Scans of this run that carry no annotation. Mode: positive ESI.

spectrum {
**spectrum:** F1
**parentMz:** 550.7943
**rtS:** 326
|Peak|Peak m/z|Relative intensity|
|-----|-----|-----|
|1|70.0696|27|
|2|136.0848|16|
|3|155.0918|13|
|4|183.1618|13|
|5|213.1013|8|
|6|217.1483|10|
|7|230.1292|100|
|8|231.1323|12|
|9|235.1603|11|
|10|245.1450|8|
|11|252.1513|7|
|12|263.1569|11|
|13|337.2467|14|
|14|419.7548|8|
}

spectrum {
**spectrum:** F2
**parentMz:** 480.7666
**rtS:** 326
|Peak|Peak m/z|Relative intensity|
|-----|-----|-----|
|1|70.0698|81|
|2|86.1022|31|
|3|110.0787|20|
|4|116.0784|23|
|5|129.1111|93|
|6|167.0930|65|
|7|185.1047|59|
|8|217.1486|45|
|9|226.1707|86|
|10|233.1113|66|
|11|261.1086|49|
|12|350.7472|100|
|13|351.2487|50|
|14|456.3497|24|
}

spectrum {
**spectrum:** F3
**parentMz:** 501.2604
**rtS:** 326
|Peak|Peak m/z|Relative intensity|
|-----|-----|-----|
|1|70.0697|37|
|2|86.1019|6|
|3|120.0889|7|
|4|133.0695|6|
|5|136.0846|5|
|6|155.0919|12|
|7|183.1614|8|
|8|213.1013|10|
|9|217.1481|6|
|10|230.1290|100|
|11|231.1328|11|
|12|233.1434|5|
|13|261.1415|5|
|14|337.2478|5|
}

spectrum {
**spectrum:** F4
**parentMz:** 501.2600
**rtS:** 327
|Peak|Peak m/z|Relative intensity|
|-----|-----|-----|
|1|70.0697|38|
|2|120.0887|6|
|3|133.0699|5|
|4|136.0850|5|
|5|155.0921|12|
|6|183.1616|9|
|7|213.1014|10|
|8|217.1473|6|
|9|230.1290|100|
|10|231.1319|10|
|11|233.1454|5|
|12|245.1453|4|
|13|261.1414|5|
|14|337.2480|4|
}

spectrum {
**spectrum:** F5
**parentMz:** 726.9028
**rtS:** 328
|Peak|Peak m/z|Relative intensity|
|-----|-----|-----|
|1|70.0698|35|
|2|211.1586|22|
|3|217.1481|19|
|4|229.1709|17|
|5|244.1822|24|
|6|245.1306|100|
|7|263.1568|30|
|8|328.2456|24|
|9|337.2476|23|
|10|365.2443|29|
|11|482.3311|71|
|12|483.3325|17|
|13|530.3337|44|
|14|724.4714|51|
}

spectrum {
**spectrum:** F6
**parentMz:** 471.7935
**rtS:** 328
|Peak|Peak m/z|Relative intensity|
|-----|-----|-----|
|1|70.0698|32|
|2|86.1023|31|
|3|110.0786|27|
|4|116.0783|100|
|5|117.0814|5|
|6|155.0926|5|
|7|169.1448|7|
|8|183.1613|6|
|9|211.1584|6|
|10|223.1699|9|
|11|229.1697|9|
|12|251.1671|6|
|13|271.0840|5|
|14|363.2382|5|
}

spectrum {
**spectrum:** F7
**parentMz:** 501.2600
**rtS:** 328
|Peak|Peak m/z|Relative intensity|
|-----|-----|-----|
|1|70.0698|37|
|2|120.0889|6|
|3|133.0698|6|
|4|136.0849|8|
|5|155.0923|12|
|6|183.1623|8|
|7|213.1015|9|
|8|217.1486|5|
|9|230.1293|100|
|10|231.1319|12|
|11|233.1446|6|
|12|252.1517|5|
|13|261.1408|4|
|14|337.2469|5|
}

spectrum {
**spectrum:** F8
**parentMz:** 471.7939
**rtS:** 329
|Peak|Peak m/z|Relative intensity|
|-----|-----|-----|
|1|70.0695|36|
|2|86.1021|25|
|3|110.0788|28|
|4|116.0784|100|
|5|155.0933|7|
|6|169.1446|7|
|7|178.1462|5|
|8|183.1615|8|
|9|211.1572|5|
|10|223.1703|8|
|11|229.1705|8|
|12|251.1687|7|
|13|271.0842|6|
|14|414.2915|6|
}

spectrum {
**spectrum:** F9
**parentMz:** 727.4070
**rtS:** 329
|Peak|Peak m/z|Relative intensity|
|-----|-----|-----|
|1|70.0700|34|
|2|183.1614|17|
|3|211.1575|24|
|4|217.1486|24|
|5|229.1703|20|
|6|245.1311|100|
|7|328.2469|28|
|8|337.2465|32|
|9|342.2051|18|
|10|365.2439|38|
|11|482.3305|81|
|12|483.3323|23|
|13|530.3342|64|
|14|725.4706|15|
}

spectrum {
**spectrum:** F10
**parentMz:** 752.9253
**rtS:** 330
|Peak|Peak m/z|Relative intensity|
|-----|-----|-----|
|1|70.0698|12|
|2|215.1535|100|
|3|216.1571|10|
|4|226.1343|17|
|5|230.1299|7|
|6|296.2178|6|
|7|316.2082|12|
|8|340.1846|31|
|9|360.2166|20|
|10|425.2790|8|
|11|453.2760|19|
|12|638.3926|8|
|13|653.4056|55|
|14|654.4108|18|
}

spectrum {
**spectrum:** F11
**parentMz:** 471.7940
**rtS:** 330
|Peak|Peak m/z|Relative intensity|
|-----|-----|-----|
|1|70.0696|28|
|2|86.1021|30|
|3|110.0785|27|
|4|116.0782|100|
|5|117.0816|5|
|6|169.1446|7|
|7|178.1457|7|
|8|183.1616|7|
|9|223.1698|9|
|10|229.1706|7|
|11|251.1677|7|
|12|271.0825|6|
|13|334.2108|7|
|14|414.2887|8|
}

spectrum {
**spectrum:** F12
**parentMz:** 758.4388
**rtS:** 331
|Peak|Peak m/z|Relative intensity|
|-----|-----|-----|
|1|70.0697|79|
|2|120.0884|38|
|3|155.0922|38|
|4|183.1613|47|
|5|199.1224|25|
|6|211.1583|49|
|7|217.1479|92|
|8|227.1181|61|
|9|229.1698|25|
|10|245.1445|85|
|11|342.2039|34|
|12|344.2055|100|
|13|560.3459|74|
|14|561.3481|24|
}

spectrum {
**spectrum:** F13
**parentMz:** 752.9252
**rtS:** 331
|Peak|Peak m/z|Relative intensity|
|-----|-----|-----|
|1|70.0698|14|
|2|215.1536|100|
|3|216.1568|10|
|4|226.1340|20|
|5|296.2175|7|
|6|316.2081|14|
|7|340.1852|31|
|8|341.1876|7|
|9|360.2170|16|
|10|425.2799|8|
|11|453.2768|20|
|12|638.3942|9|
|13|653.4057|58|
|14|654.4086|19|
}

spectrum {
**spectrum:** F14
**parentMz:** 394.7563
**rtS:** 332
|Peak|Peak m/z|Relative intensity|
|-----|-----|-----|
|1|70.0697|65|
|2|86.1020|16|
|3|110.0787|41|
|4|116.0784|8|
|5|166.0726|28|
|6|209.1533|11|
|7|220.1236|16|
|8|229.1699|100|
|9|230.1737|12|
|10|233.1553|6|
|11|237.1508|41|
|12|261.1513|9|
|13|350.2419|18|
|14|376.2245|8|
}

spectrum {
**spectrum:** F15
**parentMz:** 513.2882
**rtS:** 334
|Peak|Peak m/z|Relative intensity|
|-----|-----|-----|
|1|70.0697|20|
|2|72.0854|10|
|3|120.0887|11|
|4|171.1605|20|
|5|195.1258|5|
|6|199.1572|20|
|7|217.1481|9|
|8|245.1298|100|
|9|246.1332|12|
|10|342.2045|16|
|11|414.2461|37|
|12|414.7476|17|
|13|427.2993|6|
|14|455.2961|10|
}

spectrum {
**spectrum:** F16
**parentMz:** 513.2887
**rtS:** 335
|Peak|Peak m/z|Relative intensity|
|-----|-----|-----|
|1|70.0697|20|
|2|72.0854|10|
|3|120.0887|12|
|4|171.1605|21|
|5|195.1260|6|
|6|199.1572|20|
|7|217.1483|10|
|8|245.1299|100|
|9|246.1332|13|
|10|342.2043|17|
|11|414.2459|39|
|12|414.7475|18|
|13|427.2993|7|
|14|455.2961|10|
}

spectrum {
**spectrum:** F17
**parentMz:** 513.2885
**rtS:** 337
|Peak|Peak m/z|Relative intensity|
|-----|-----|-----|
|1|70.0697|20|
|2|72.0854|10|
|3|120.0888|12|
|4|171.1605|21|
|5|195.1261|5|
|6|199.1572|20|
|7|217.1484|9|
|8|245.1299|100|
|9|246.1331|12|
|10|342.2044|16|
|11|414.2459|39|
|12|414.7473|18|
|13|427.2994|6|
|14|455.2962|10|
}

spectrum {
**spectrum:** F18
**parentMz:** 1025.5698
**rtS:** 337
|Peak|Peak m/z|Relative intensity|
|-----|-----|-----|
|1|245.1298|15|
|2|342.2043|23|
|3|455.2957|33|
|4|472.3235|11|
|5|486.3030|10|
|6|555.3670|13|
|7|583.3631|100|
|8|584.3659|32|
|9|682.4380|14|
|10|781.5133|27|
|11|782.5162|12|
|12|827.4857|100|
|13|828.4884|44|
|14|829.4910|11|
}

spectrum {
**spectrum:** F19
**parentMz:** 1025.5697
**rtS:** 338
|Peak|Peak m/z|Relative intensity|
|-----|-----|-----|
|1|245.1299|15|
|2|342.2038|24|
|3|455.2951|35|
|4|472.3230|12|
|5|486.3025|11|
|6|555.3668|13|
|7|583.3627|100|
|8|584.3656|31|
|9|682.4380|13|
|10|781.5123|25|
|11|782.5158|11|
|12|827.4849|95|
|13|828.4877|42|
|14|829.4907|10|
}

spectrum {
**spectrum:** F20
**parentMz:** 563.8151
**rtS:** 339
|Peak|Peak m/z|Relative intensity|
|-----|-----|-----|
|1|70.0696|92|
|2|72.0856|58|
|3|118.0940|39|
|4|120.0737|40|
|5|171.1604|97|
|6|199.1211|48|
|7|199.1576|83|
|8|227.1184|59|
|9|245.1446|45|
|10|342.2036|44|
|11|344.2044|100|
|12|346.1844|90|
|13|463.7833|52|
|14|464.7746|44|
}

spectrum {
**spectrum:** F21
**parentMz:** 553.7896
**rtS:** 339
|Peak|Peak m/z|Relative intensity|
|-----|-----|-----|
|1|70.0697|52|
|2|86.1021|21|
|3|116.0784|24|
|4|136.0845|15|
|5|155.0921|10|
|6|183.1612|52|
|7|184.1647|8|
|8|211.1582|51|
|9|229.1699|100|
|10|230.1288|71|
|11|230.1735|12|
|12|231.1319|23|
|13|235.1600|9|
|14|324.2499|8|
}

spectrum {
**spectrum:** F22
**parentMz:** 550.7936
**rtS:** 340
|Peak|Peak m/z|Relative intensity|
|-----|-----|-----|
|1|70.0695|26|
|2|136.0845|15|
|3|155.0917|11|
|4|183.1614|18|
|5|211.1579|11|
|6|213.1010|9|
|7|217.1480|9|
|8|229.1701|18|
|9|230.1287|100|
|10|231.1319|11|
|11|235.1596|11|
|12|263.1564|12|
|13|337.2459|15|
|14|419.7544|11|
}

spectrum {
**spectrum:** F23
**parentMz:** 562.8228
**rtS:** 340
|Peak|Peak m/z|Relative intensity|
|-----|-----|-----|
|1|70.0695|76|
|2|72.0854|44|
|3|118.0940|34|
|4|120.0887|26|
|5|171.1609|73|
|6|199.1211|37|
|7|199.1572|66|
|8|227.1180|45|
|9|245.1443|36|
|10|342.2044|38|
|11|344.2048|100|
|12|346.1837|43|
|13|455.2958|31|
|14|463.7836|38|
}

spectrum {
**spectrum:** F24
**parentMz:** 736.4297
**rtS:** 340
|Peak|Peak m/z|Relative intensity|
|-----|-----|-----|
|1|70.0699|12|
|2|116.0785|10|
|3|213.1376|100|
|4|214.1412|9|
|5|229.1706|6|
|6|230.1293|26|
|7|233.1441|13|
|8|247.1608|8|
|9|261.1415|18|
|10|337.2452|7|
|11|365.2432|7|
|12|376.2118|13|
|13|550.8293|10|
|14|551.3287|9|
}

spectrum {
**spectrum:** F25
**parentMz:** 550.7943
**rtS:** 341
|Peak|Peak m/z|Relative intensity|
|-----|-----|-----|
|1|70.0696|27|
|2|136.0846|15|
|3|155.0918|12|
|4|183.1614|18|
|5|211.1583|11|
|6|217.1480|10|
|7|229.1701|18|
|8|230.1288|100|
|9|231.1318|11|
|10|235.1599|11|
|11|245.1450|9|
|12|263.1566|13|
|13|337.2459|15|
|14|419.7545|12|
}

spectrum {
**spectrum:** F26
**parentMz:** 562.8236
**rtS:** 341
|Peak|Peak m/z|Relative intensity|
|-----|-----|-----|
|1|70.0698|56|
|2|72.0854|37|
|3|118.0942|40|
|4|120.0887|22|
|5|171.1608|53|
|6|199.1210|34|
|7|199.1571|48|
|8|227.1175|42|
|9|245.1448|24|
|10|342.2044|31|
|11|344.2046|100|
|12|455.2952|26|
|13|463.7838|47|
|14|464.2842|25|
}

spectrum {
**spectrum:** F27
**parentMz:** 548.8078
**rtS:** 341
|Peak|Peak m/z|Relative intensity|
|-----|-----|-----|
|1|70.0695|25|
|2|136.0845|14|
|3|155.0917|12|
|4|183.1613|14|
|5|213.1010|8|
|6|217.1479|10|
|7|230.1287|100|
|8|235.1598|12|
|9|245.1446|10|
|10|252.1512|7|
|11|263.1567|12|
|12|337.2459|15|
|13|365.2431|8|
|14|419.7548|12|
}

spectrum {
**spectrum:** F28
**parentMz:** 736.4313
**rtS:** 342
|Peak|Peak m/z|Relative intensity|
|-----|-----|-----|
|1|70.0698|13|
|2|116.0787|7|
|3|213.1375|100|
|4|214.1404|14|
|5|230.1291|38|
|6|233.1433|15|
|7|245.1445|7|
|8|247.1610|10|
|9|261.1408|17|
|10|337.2472|9|
|11|365.2428|8|
|12|376.2110|13|
|13|550.8275|13|
|14|551.3306|9|
}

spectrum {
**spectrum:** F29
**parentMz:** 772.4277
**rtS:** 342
|Peak|Peak m/z|Relative intensity|
|-----|-----|-----|
|1|70.0698|68|
|2|86.1022|28|
|3|127.0946|28|
|4|155.0919|64|
|5|183.1617|100|
|6|199.1216|39|
|7|211.1581|92|
|8|217.1495|54|
|9|227.1178|61|
|10|229.1698|46|
|11|245.1441|44|
|12|261.1614|27|
|13|358.2217|68|
|14|770.4997|30|
}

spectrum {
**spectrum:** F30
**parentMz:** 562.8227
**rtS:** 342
|Peak|Peak m/z|Relative intensity|
|-----|-----|-----|
|1|70.0695|47|
|2|72.0852|38|
|3|118.0942|35|
|4|120.0891|20|
|5|171.1604|44|
|6|199.1207|28|
|7|199.1572|49|
|8|227.1182|33|
|9|245.1449|22|
|10|342.2044|28|
|11|344.2046|100|
|12|455.2952|24|
|13|463.7837|51|
|14|464.2851|23|
}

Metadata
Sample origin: Burkholderia
Instrument: impact
Medium: LB
Strain: Burkholderia cenocepacia J2315
Genotype: wild type
Extract: solid-phase extraction
Data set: Burkholderia trimethoprim LB
